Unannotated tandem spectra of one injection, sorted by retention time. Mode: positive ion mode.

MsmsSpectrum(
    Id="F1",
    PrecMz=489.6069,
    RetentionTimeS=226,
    productMz=np.array([87.0419, 89.0578, 133.0848, 155.0974, 166.0851, 177.1116, 221.1359, 265.1606, 283.1732, 327.2013]),
    y=np.array([0.29, 0.64, 1.00, 0.14, 0.13, 0.75, 0.29, 0.15, 0.22, 0.13])
)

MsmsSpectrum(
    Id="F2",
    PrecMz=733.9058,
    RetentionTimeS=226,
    productMz=np.array([117.0891, 133.0851, 134.0873, 177.0590, 177.1159, 221.1353, 271.0897, 506.0887, 637.3172, 731.4650]),
    y=np.array([0.72, 1.00, 0.64, 0.34, 0.49, 0.59, 0.31, 0.31, 0.35, 0.43])
)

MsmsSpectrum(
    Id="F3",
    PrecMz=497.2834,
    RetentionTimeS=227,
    productMz=np.array([87.0417, 89.0599, 133.0851, 155.1014, 177.1120, 199.1267, 201.1136, 210.1165, 221.1366, 283.1749]),
    y=np.array([0.12, 0.40, 1.00, 0.11, 0.67, 0.18, 0.14, 0.16, 0.22, 0.25])
)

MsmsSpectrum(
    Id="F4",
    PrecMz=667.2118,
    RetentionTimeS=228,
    productMz=np.array([177.0936, 203.0717, 289.9397, 313.8792, 322.1407, 440.1432, 602.5234, 626.8524, 643.7244, 660.6871]),
    y=np.array([0.42, 0.37, 0.41, 0.42, 0.42, 1.00, 0.38, 0.40, 0.39, 0.46])
)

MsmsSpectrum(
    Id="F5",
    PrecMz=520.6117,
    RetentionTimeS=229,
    productMz=np.array([89.0589, 117.0876, 133.0848, 166.0882, 177.1136, 199.1204, 221.1355, 232.1279, 283.1736, 507.4942]),
    y=np.array([0.64, 0.11, 1.00, 0.15, 0.59, 0.22, 0.24, 0.12, 0.14, 0.16])
)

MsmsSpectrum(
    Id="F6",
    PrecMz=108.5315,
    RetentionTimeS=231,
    productMz=np.array([77.9951, 89.9597, 97.0274, 97.5161, 98.5123, 99.5306]),
    y=np.array([0.27, 0.16, 0.23, 0.24, 1.00, 0.24])
)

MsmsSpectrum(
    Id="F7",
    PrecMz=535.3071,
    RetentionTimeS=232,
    productMz=np.array([89.0581, 133.0836, 166.0862, 177.1134, 178.1137, 199.1174, 221.1207, 525.4814, 529.1703, 532.9343]),
    y=np.array([1.00, 0.48, 0.28, 0.78, 0.26, 0.26, 0.32, 0.31, 0.26, 0.31])
)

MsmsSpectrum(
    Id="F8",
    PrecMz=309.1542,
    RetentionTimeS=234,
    productMz=np.array([107.1261, 194.9038, 247.0928, 273.0970, 300.0805, 301.9103, 307.1300, 307.2679]),
    y=np.array([0.11, 0.44, 0.39, 0.36, 0.11, 1.00, 0.29, 0.52])
)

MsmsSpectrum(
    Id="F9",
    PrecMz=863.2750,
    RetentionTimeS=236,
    productMz=np.array([205.0455, 205.0798, 271.0988, 416.1246, 447.1682, 453.1563, 524.6722, 537.1132, 565.4677, 861.2802]),
    y=np.array([0.78, 0.61, 1.00, 0.59, 0.65, 0.64, 0.93, 0.72, 0.69, 0.63])
)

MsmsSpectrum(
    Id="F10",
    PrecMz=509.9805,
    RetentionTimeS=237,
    productMz=np.array([137.0603, 232.9389, 314.1720, 337.1374, 408.1500, 467.1442, 498.7316, 507.4955, 508.0074, 508.2946]),
    y=np.array([0.28, 0.23, 0.24, 0.20, 0.19, 0.20, 0.19, 1.00, 0.42, 0.22])
)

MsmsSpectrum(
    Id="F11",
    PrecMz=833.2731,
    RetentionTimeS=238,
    productMz=np.array([129.0658, 325.0940, 340.1265, 427.2667, 452.9947, 453.1559, 552.6624, 656.0373, 815.2866, 831.2999]),
    y=np.array([0.37, 0.38, 0.56, 0.63, 0.37, 0.63, 0.45, 0.47, 0.40, 1.00])
)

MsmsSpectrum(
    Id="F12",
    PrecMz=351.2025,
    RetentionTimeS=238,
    productMz=np.array([163.0778, 183.0807, 212.9644, 239.1015, 292.1570, 317.0095, 335.2373, 349.1044, 349.1534, 349.2023]),
    y=np.array([0.39, 0.58, 0.72, 0.44, 0.23, 0.46, 0.42, 0.11, 0.44, 1.00])
)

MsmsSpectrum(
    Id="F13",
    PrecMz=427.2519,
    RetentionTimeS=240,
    productMz=np.array([145.0486, 148.0951, 184.9832, 203.1096, 233.0845, 260.9153, 310.9174, 361.4073, 371.3814, 425.2179]),
    y=np.array([0.67, 0.60, 0.53, 1.00, 0.51, 0.54, 0.58, 0.60, 0.53, 0.52])
)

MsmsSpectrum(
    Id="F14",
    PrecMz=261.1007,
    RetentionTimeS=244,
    productMz=np.array([146.9685, 173.0122, 199.0632, 227.0354, 244.9533, 246.9417]),
    y=np.array([0.17, 0.75, 1.00, 0.75, 0.72, 0.77])
)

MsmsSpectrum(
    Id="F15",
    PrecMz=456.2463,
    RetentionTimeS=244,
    productMz=np.array([117.1336, 147.0988, 250.0148, 251.0917, 274.0327, 325.3512, 395.0320, 403.2163, 423.1022, 439.1251]),
    y=np.array([0.44, 1.00, 0.48, 0.49, 0.45, 0.59, 0.54, 0.47, 0.48, 0.49])
)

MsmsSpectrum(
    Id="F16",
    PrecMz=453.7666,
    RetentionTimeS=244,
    productMz=np.array([89.0629, 117.0921, 147.0989, 175.0905, 202.1078, 313.0793, 380.4436, 430.1397, 452.2664, 453.7686]),
    y=np.array([0.69, 0.39, 0.56, 0.51, 0.48, 0.40, 0.45, 0.49, 1.00, 0.67])
)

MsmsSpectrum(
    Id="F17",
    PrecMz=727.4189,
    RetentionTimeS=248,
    productMz=np.array([167.0697, 167.0877, 231.0884, 249.1234, 376.1710, 509.0612, 568.0588, 595.2867, 627.9816, 688.3204]),
    y=np.array([1.00, 0.43, 0.44, 0.51, 0.42, 0.47, 0.44, 0.42, 0.51, 0.45])
)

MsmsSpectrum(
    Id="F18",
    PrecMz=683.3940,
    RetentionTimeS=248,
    productMz=np.array([133.0849, 177.1138, 205.0457, 221.1380, 233.0649, 353.2317, 502.4298, 560.9537, 681.2188, 681.7394]),
    y=np.array([0.64, 0.59, 0.33, 0.41, 0.34, 1.00, 0.33, 0.32, 0.42, 0.48])
)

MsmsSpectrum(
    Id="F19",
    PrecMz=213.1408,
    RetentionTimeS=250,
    productMz=np.array([93.0687, 107.0858, 125.0935, 133.0987, 134.0535, 149.1294, 159.1184, 177.1236, 195.1377, 203.1096]),
    y=np.array([0.23, 0.45, 0.36, 0.55, 0.32, 0.72, 0.53, 0.29, 1.00, 0.34])
)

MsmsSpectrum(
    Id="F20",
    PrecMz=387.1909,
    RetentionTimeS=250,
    productMz=np.array([147.0608, 180.1022, 225.0840, 287.1072, 333.1669, 351.1849, 357.1422, 369.1950, 370.1972, 385.1647]),
    y=np.array([0.30, 0.40, 0.29, 0.36, 0.42, 0.33, 0.28, 1.00, 0.32, 0.48])
)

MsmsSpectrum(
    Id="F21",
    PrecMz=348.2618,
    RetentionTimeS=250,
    productMz=np.array([81.0687, 133.1016, 149.1330, 161.1286, 173.1184, 195.1389, 199.0602, 213.1487, 277.2171, 295.2179]),
    y=np.array([0.45, 0.41, 0.41, 0.77, 0.67, 0.45, 0.45, 1.00, 0.88, 0.80])
)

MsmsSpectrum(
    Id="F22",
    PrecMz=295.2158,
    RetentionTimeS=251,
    productMz=np.array([91.0522, 125.0954, 161.1320, 189.1108, 230.9247, 253.0805, 271.0234, 277.2162, 278.2119, 278.8999]),
    y=np.array([0.31, 0.23, 0.22, 0.19, 0.26, 0.31, 0.21, 1.00, 0.19, 0.23])
)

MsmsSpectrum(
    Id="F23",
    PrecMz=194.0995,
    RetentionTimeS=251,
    productMz=np.array([99.0291, 131.1631, 133.0654, 133.1019, 140.9563, 158.9649, 175.9874, 176.9791, 184.0653]),
    y=np.array([0.30, 0.05, 0.39, 0.23, 0.17, 0.34, 0.20, 1.00, 0.26])
)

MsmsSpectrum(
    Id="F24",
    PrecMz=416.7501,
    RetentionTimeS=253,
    productMz=np.array([103.0721, 117.0908, 177.1113, 181.0505, 187.1075, 194.0565, 231.9310, 338.8843, 369.1279, 401.1618]),
    y=np.array([0.54, 1.00, 0.87, 0.82, 0.60, 0.62, 0.55, 0.58, 0.65, 0.57])
)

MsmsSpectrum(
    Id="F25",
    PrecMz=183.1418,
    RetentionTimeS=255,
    productMz=np.array([82.0645, 111.1149, 133.0600, 138.1261, 139.1618, 150.0568, 159.9700, 165.0899, 165.1395, 165.1616]),
    y=np.array([0.39, 0.67, 0.45, 0.65, 0.45, 0.45, 0.75, 0.51, 1.00, 0.44])
)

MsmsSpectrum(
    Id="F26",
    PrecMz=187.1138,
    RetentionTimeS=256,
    productMz=np.array([162.9890, 168.9495, 175.0509, 181.1176]),
    y=np.array([0.25, 0.95, 1.00, 0.77])
)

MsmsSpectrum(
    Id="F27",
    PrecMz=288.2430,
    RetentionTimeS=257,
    productMz=np.array([112.0728, 123.1163, 175.0145, 233.2142, 234.2284, 247.0204, 250.2188, 252.2328, 270.2427, 278.1823]),
    y=np.array([0.19, 0.24, 0.25, 0.20, 0.22, 0.21, 0.19, 0.82, 1.00, 0.21])
)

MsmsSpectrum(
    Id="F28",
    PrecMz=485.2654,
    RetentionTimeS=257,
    productMz=np.array([89.0587, 103.0771, 117.0860, 133.0837, 177.1144, 184.1147, 242.1398, 392.8197, 482.2681, 482.7707]),
    y=np.array([1.00, 0.73, 0.64, 0.56, 0.81, 0.49, 0.45, 0.47, 0.73, 0.67])
)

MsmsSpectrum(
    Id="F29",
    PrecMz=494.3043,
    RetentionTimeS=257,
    productMz=np.array([89.0568, 103.0751, 117.0903, 133.0922, 147.1020, 177.1126, 191.1226, 199.0929, 492.2867, 492.7939]),
    y=np.array([0.33, 1.00, 0.20, 0.25, 0.38, 0.32, 0.22, 0.22, 0.50, 0.57])
)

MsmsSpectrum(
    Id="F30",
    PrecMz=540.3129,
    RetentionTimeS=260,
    productMz=np.array([103.0740, 117.0908, 133.0848, 147.1021, 157.1221, 177.1110, 191.1243, 192.1293, 221.1346, 537.3148]),
    y=np.array([1.00, 0.20, 0.33, 0.66, 0.14, 0.23, 0.23, 0.13, 0.20, 0.18])
)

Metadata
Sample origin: Homo sapiens
Instrument: maXis
Preparation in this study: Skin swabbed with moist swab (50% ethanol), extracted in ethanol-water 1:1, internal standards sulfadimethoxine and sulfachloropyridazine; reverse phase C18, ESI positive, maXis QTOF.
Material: facial skin swab
Method: C18 reverse phase, ESI positive, maXis
Extract: ethanol-water 1:1
Clinical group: healthy
Title: Shiseido skin samples
